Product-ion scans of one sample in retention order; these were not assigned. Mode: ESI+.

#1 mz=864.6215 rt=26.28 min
m/z 851.5591 rel 100 / m/z 848.5711 rel 31 / m/z 133.0880 rel 29 / m/z 305.2373 rel 22 / m/z 604.7430 rel 16 / m/z 353.0656 rel 13 / m/z 616.1088 rel 13 / m/z 309.1880 rel 13 / m/z 559.6555 rel 12 / m/z 606.5500 rel 11 / m/z 175.1104 rel 11 / m/z 350.2665 rel 10 / m/z 767.6158 rel 10 / m/z 412.2272 rel 10 / m/z 444.2593 rel 10 / m/z 353.1949 rel 10 / m/z 864.6140 rel 10 / m/z 320.1338 rel 10 / m/z 541.3364 rel 10 / m/z 694.3188 rel 10 / m/z 743.5264 rel 10 / m/z 114.0488 rel 9 / m/z 567.2195 rel 9 / m/z 91.0462 rel 9 / m/z 319.1151 rel 9 / m/z 349.2656 rel 9 / m/z 355.0589 rel 9 / m/z 371.2145 rel 9 / m/z 441.3462 rel 9 / m/z 557.0441 rel 9 / m/z 661.4558 rel 9 / m/z 93.0655 rel 9 / m/z 262.2004 rel 9 / m/z 343.2019 rel 9 / m/z 595.6040 rel 9 / m/z 817.4338 rel 9

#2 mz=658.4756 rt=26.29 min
m/z 473.2572 rel 100 / m/z 655.3832 rel 37 / m/z 656.3833 rel 33 / m/z 482.3777 rel 30 / m/z 474.2679 rel 26 / m/z 103.0343 rel 25 / m/z 343.1237 rel 19 / m/z 461.3774 rel 17 / m/z 110.0584 rel 15 / m/z 641.4586 rel 14 / m/z 642.4672 rel 10 / m/z 375.2499 rel 9 / m/z 283.2521 rel 8 / m/z 95.0782 rel 7 / m/z 105.0606 rel 7 / m/z 459.2711 rel 7 / m/z 443.3313 rel 6 / m/z 344.1426 rel 6 / m/z 323.1870 rel 6 / m/z 521.2493 rel 6 / m/z 655.5981 rel 6 / m/z 568.3583 rel 6 / m/z 309.2767 rel 5 / m/z 334.2610 rel 5 / m/z 422.7326 rel 5 / m/z 439.4695 rel 5 / m/z 149.0924 rel 5 / m/z 369.3312 rel 5 / m/z 505.3186 rel 5 / m/z 104.0393 rel 5 / m/z 171.1181 rel 5 / m/z 426.3466 rel 5 / m/z 280.1696 rel 5 / m/z 96.0392 rel 5 / m/z 461.4908 rel 5 / m/z 115.0364 rel 5

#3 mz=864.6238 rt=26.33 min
m/z 851.5645 rel 100 / m/z 848.5928 rel 81 / m/z 850.5773 rel 39 / m/z 133.0810 rel 38 / m/z 419.2900 rel 38 / m/z 349.2828 rel 35 / m/z 437.3205 rel 35 / m/z 849.6004 rel 31 / m/z 121.0630 rel 27 / m/z 261.2224 rel 26 / m/z 720.1235 rel 23 / m/z 375.2718 rel 23 / m/z 373.1735 rel 21 / m/z 319.1251 rel 21 / m/z 320.0526 rel 21 / m/z 343.8084 rel 20 / m/z 434.3948 rel 20 / m/z 494.1892 rel 19 / m/z 595.3452 rel 19 / m/z 135.1215 rel 18 / m/z 835.5309 rel 18 / m/z 113.0640 rel 17 / m/z 406.2023 rel 16 / m/z 639.5483 rel 16 / m/z 299.2357 rel 16 / m/z 430.2520 rel 16 / m/z 833.6901 rel 16 / m/z 343.1469 rel 15 / m/z 412.0613 rel 15 / m/z 425.2686 rel 15 / m/z 538.4755 rel 15 / m/z 569.4042 rel 15 / m/z 107.0839 rel 14 / m/z 412.3133 rel 14 / m/z 429.7897 rel 14 / m/z 629.3524 rel 14

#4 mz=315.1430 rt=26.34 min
m/z 281.2468 rel 100 / m/z 313.3471 rel 94 / m/z 134.0591 rel 77 / m/z 312.7152 rel 74 / m/z 109.0430 rel 70 / m/z 284.0835 rel 66 / m/z 299.2579 rel 66 / m/z 93.0027 rel 58 / m/z 313.2559 rel 55 / m/z 120.0847 rel 53 / m/z 125.1370 rel 53 / m/z 279.2409 rel 53 / m/z 143.1034 rel 52 / m/z 122.0612 rel 49 / m/z 297.2583 rel 48 / m/z 123.0157 rel 47 / m/z 296.1545 rel 47 / m/z 280.0919 rel 44 / m/z 313.1602 rel 42 / m/z 115.9951 rel 37 / m/z 300.7676 rel 23 / m/z 104.9924 rel 11 / m/z 262.7521 rel 11

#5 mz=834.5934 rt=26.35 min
m/z 834.6000 rel 100 / m/z 103.0365 rel 42 / m/z 818.5756 rel 42 / m/z 341.1952 rel 25 / m/z 764.4975 rel 24 / m/z 321.7361 rel 19 / m/z 819.5439 rel 19 / m/z 817.5749 rel 18 / m/z 432.2852 rel 17 / m/z 829.5439 rel 16 / m/z 331.1955 rel 16 / m/z 286.0774 rel 15 / m/z 315.2791 rel 15 / m/z 318.2443 rel 15 / m/z 772.0842 rel 15 / m/z 801.3187 rel 15 / m/z 499.2859 rel 14 / m/z 608.3428 rel 14 / m/z 411.2431 rel 14 / m/z 759.4311 rel 14 / m/z 187.0625 rel 14 / m/z 737.6851 rel 14 / m/z 292.0989 rel 13 / m/z 437.2860 rel 13 / m/z 303.1857 rel 13 / m/z 396.3021 rel 13 / m/z 817.4038 rel 13 / m/z 126.1042 rel 13 / m/z 131.0740 rel 13 / m/z 519.3728 rel 13 / m/z 528.2333 rel 13 / m/z 379.4639 rel 12 / m/z 430.5151 rel 12 / m/z 685.4958 rel 12 / m/z 473.3012 rel 12 / m/z 660.5461 rel 12

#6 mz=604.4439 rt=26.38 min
m/z 604.4426 rel 100 / m/z 587.4067 rel 85 / m/z 315.1540 rel 83 / m/z 588.4038 rel 50 / m/z 291.2240 rel 39 / m/z 335.2534 rel 25 / m/z 443.2681 rel 18 / m/z 461.2749 rel 16 / m/z 569.3996 rel 16 / m/z 359.2031 rel 15 / m/z 293.1783 rel 14 / m/z 511.3593 rel 14 / m/z 305.2434 rel 13 / m/z 331.2438 rel 12 / m/z 357.2167 rel 12 / m/z 277.2047 rel 11 / m/z 105.0655 rel 11 / m/z 279.1664 rel 11 / m/z 585.3948 rel 10 / m/z 399.2315 rel 10 / m/z 336.2566 rel 10 / m/z 133.0835 rel 9 / m/z 485.3438 rel 9 / m/z 570.4086 rel 9 / m/z 300.1065 rel 8 / m/z 529.3560 rel 8 / m/z 264.1295 rel 8 / m/z 317.2456 rel 8 / m/z 309.1896 rel 7 / m/z 109.0694 rel 7 / m/z 425.2769 rel 7 / m/z 447.2530 rel 7 / m/z 294.1700 rel 7 / m/z 379.2637 rel 6 / m/z 134.0823 rel 6 / m/z 283.3011 rel 5

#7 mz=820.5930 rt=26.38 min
m/z 820.5912 rel 100 / m/z 807.5403 rel 81 / m/z 804.5646 rel 26 / m/z 423.2934 rel 15 / m/z 803.5518 rel 12 / m/z 805.5811 rel 8 / m/z 261.2216 rel 8 / m/z 441.2829 rel 8 / m/z 305.2269 rel 8 / m/z 121.0713 rel 7 / m/z 808.5584 rel 7 / m/z 789.5504 rel 7 / m/z 474.6714 rel 6 / m/z 353.2377 rel 6 / m/z 309.2090 rel 6 / m/z 787.5553 rel 6 / m/z 289.2489 rel 6 / m/z 271.1261 rel 5 / m/z 429.2669 rel 5 / m/z 551.3486 rel 5 / m/z 349.2792 rel 5 / m/z 711.0335 rel 5 / m/z 684.2554 rel 5 / m/z 111.1140 rel 5 / m/z 133.0750 rel 5 / m/z 299.1990 rel 5 / m/z 788.4824 rel 5 / m/z 113.0569 rel 5 / m/z 119.0862 rel 5 / m/z 343.2044 rel 5 / m/z 384.2184 rel 5 / m/z 503.4417 rel 5 / m/z 385.3288 rel 4 / m/z 670.1505 rel 4 / m/z 321.1416 rel 4 / m/z 737.6766 rel 4

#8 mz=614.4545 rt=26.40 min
m/z 429.2308 rel 100 / m/z 614.4536 rel 97 / m/z 103.0344 rel 59 / m/z 611.3548 rel 48 / m/z 612.3532 rel 45 / m/z 597.4467 rel 41 / m/z 430.2411 rel 31 / m/z 611.5189 rel 29 / m/z 612.5231 rel 25 / m/z 105.0718 rel 23 / m/z 598.4459 rel 20 / m/z 508.1988 rel 18 / m/z 397.3369 rel 15 / m/z 107.0729 rel 14 / m/z 411.3326 rel 13 / m/z 595.4320 rel 13 / m/z 415.2578 rel 13 / m/z 601.3814 rel 13 / m/z 327.1996 rel 12 / m/z 461.2240 rel 11 / m/z 599.4782 rel 11 / m/z 343.2128 rel 10 / m/z 373.3981 rel 10 / m/z 595.3768 rel 10 / m/z 463.4940 rel 9 / m/z 375.2432 rel 9 / m/z 295.1946 rel 9 / m/z 383.1475 rel 9 / m/z 459.2782 rel 9 / m/z 353.2162 rel 9 / m/z 611.7009 rel 9 / m/z 321.2397 rel 9 / m/z 413.0033 rel 9 / m/z 269.2040 rel 9 / m/z 597.6266 rel 9 / m/z 265.1791 rel 8

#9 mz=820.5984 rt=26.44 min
m/z 820.5951 rel 100 / m/z 807.5530 rel 30 / m/z 805.5661 rel 20 / m/z 804.5698 rel 17 / m/z 803.5569 rel 14 / m/z 423.3049 rel 13 / m/z 441.2803 rel 11 / m/z 496.3385 rel 10 / m/z 375.2333 rel 10 / m/z 305.2355 rel 9 / m/z 261.2188 rel 8 / m/z 301.2714 rel 7 / m/z 280.0980 rel 6 / m/z 419.2587 rel 6 / m/z 273.7140 rel 6 / m/z 545.4043 rel 5 / m/z 479.2294 rel 5 / m/z 282.1726 rel 5 / m/z 414.3197 rel 5 / m/z 808.5040 rel 5 / m/z 682.5344 rel 5 / m/z 97.0929 rel 5 / m/z 112.1175 rel 5 / m/z 481.3523 rel 5 / m/z 287.2299 rel 4 / m/z 323.1685 rel 4 / m/z 613.4577 rel 4 / m/z 101.0605 rel 4 / m/z 133.0673 rel 4 / m/z 309.1868 rel 4 / m/z 551.4542 rel 4 / m/z 596.3302 rel 4 / m/z 291.2505 rel 4 / m/z 500.2985 rel 4 / m/z 361.1113 rel 4 / m/z 371.2037 rel 4

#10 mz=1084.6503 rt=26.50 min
m/z 1084.6553 rel 100 / m/z 105.0700 rel 39 / m/z 329.1822 rel 22 / m/z 496.3303 rel 20 / m/z 131.0779 rel 16 / m/z 133.0826 rel 15 / m/z 355.3136 rel 15 / m/z 518.3083 rel 14 / m/z 330.1763 rel 10 / m/z 838.4580 rel 6 / m/z 106.0681 rel 6 / m/z 618.2493 rel 6 / m/z 233.1829 rel 6 / m/z 540.3099 rel 6 / m/z 1023.4124 rel 5 / m/z 327.1643 rel 5 / m/z 253.1555 rel 5 / m/z 589.3149 rel 5 / m/z 519.3282 rel 4 / m/z 343.9439 rel 4 / m/z 783.3817 rel 4 / m/z 97.0958 rel 4 / m/z 399.0252 rel 4 / m/z 515.4204 rel 4 / m/z 128.0914 rel 4 / m/z 371.2010 rel 4 / m/z 409.2102 rel 4 / m/z 561.8447 rel 4 / m/z 595.3016 rel 4 / m/z 648.2736 rel 4 / m/z 654.8070 rel 4 / m/z 684.2968 rel 4 / m/z 782.0924 rel 4 / m/z 325.2270 rel 4 / m/z 773.1998 rel 4 / m/z 177.1186 rel 4

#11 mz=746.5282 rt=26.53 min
m/z 746.5325 rel 100 / m/z 103.0374 rel 15 / m/z 729.5095 rel 14 / m/z 730.5101 rel 7 / m/z 744.5599 rel 5 / m/z 301.2665 rel 3 / m/z 375.2437 rel 3 / m/z 133.0784 rel 3 / m/z 497.3358 rel 3 / m/z 743.4667 rel 3 / m/z 354.2093 rel 2 / m/z 423.3173 rel 2 / m/z 733.4741 rel 2 / m/z 321.2480 rel 2 / m/z 496.3214 rel 2 / m/z 391.2297 rel 2 / m/z 693.4937 rel 2 / m/z 609.3869 rel 1 / m/z 685.5176 rel 1 / m/z 117.0874 rel 1 / m/z 315.2979 rel 1 / m/z 415.2915 rel 1 / m/z 147.1157 rel 1 / m/z 443.3027 rel 1 / m/z 131.0702 rel 1 / m/z 143.1049 rel 1 / m/z 731.4918 rel 1 / m/z 744.2308 rel 1 / m/z 561.3161 rel 1 / m/z 429.2151 rel 1 / m/z 556.4162 rel 1 / m/z 421.0419 rel 1 / m/z 449.2458 rel 1 / m/z 469.8180 rel 1 / m/z 730.3437 rel 1 / m/z 346.3118 rel 1

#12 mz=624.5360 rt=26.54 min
m/z 624.5355 rel 100 / m/z 325.2366 rel 11 / m/z 511.4508 rel 6 / m/z 429.3692 rel 6 / m/z 393.3540 rel 6 / m/z 321.2420 rel 5 / m/z 331.2172 rel 5 / m/z 354.3668 rel 5 / m/z 411.3531 rel 5 / m/z 112.0875 rel 4 / m/z 407.2819 rel 3 / m/z 408.2873 rel 3 / m/z 115.1018 rel 3 / m/z 622.4310 rel 2 / m/z 448.3024 rel 2 / m/z 430.3582 rel 2 / m/z 375.2421 rel 2 / m/z 447.3378 rel 2 / m/z 483.4028 rel 2 / m/z 394.3396 rel 2 / m/z 109.0958 rel 2 / m/z 322.2409 rel 1 / m/z 271.1642 rel 1 / m/z 493.4502 rel 1 / m/z 621.4426 rel 1 / m/z 116.0902 rel 1 / m/z 415.2488 rel 1 / m/z 299.2780 rel 1 / m/z 114.0983 rel 1 / m/z 545.3712 rel 1 / m/z 591.4173 rel 1 / m/z 609.4461 rel 1 / m/z 315.1418 rel 1 / m/z 300.7043 rel 1 / m/z 243.2014 rel 1 / m/z 270.0340 rel 1

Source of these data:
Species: Bacteria (unidentified marine isolate)
Acquired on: micrOTOF-Q II
Insecticidal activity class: C
Method: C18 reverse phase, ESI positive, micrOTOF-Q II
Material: bacterial culture extract
Extract: ethyl acetate
Medium: A1 liquid medium
Study: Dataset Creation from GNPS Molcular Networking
